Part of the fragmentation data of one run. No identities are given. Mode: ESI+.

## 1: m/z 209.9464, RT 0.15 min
64.0163, 6
87.0442, 5
105.0337, 56
149.0600, 100
151.0391, 7
185.9290, 5
187.9169, 4
203.9386, 6

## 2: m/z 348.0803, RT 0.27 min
80.9481, 81
82.9451, 11
96.9219, 12
104.1071, 16
112.8959, 9
114.8933, 6
164.0297, 8
164.9302, 36
169.0587, 10
169.0950, 8
169.9860, 100
171.9818, 11
174.0139, 7
176.0300, 6
176.0661, 8
221.0189, 18
280.0921, 15
311.9269, 5

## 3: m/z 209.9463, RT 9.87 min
64.0163, 6
105.0337, 54
149.0600, 100

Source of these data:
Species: Mus musculus
MS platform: Q Exactive
Preparation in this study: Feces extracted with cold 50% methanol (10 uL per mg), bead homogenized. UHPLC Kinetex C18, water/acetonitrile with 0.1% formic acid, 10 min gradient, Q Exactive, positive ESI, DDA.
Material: serum
Method: C18 positive mode DDA Q Exactive
Dataset: Maternal Infant Mouse Antibiotics
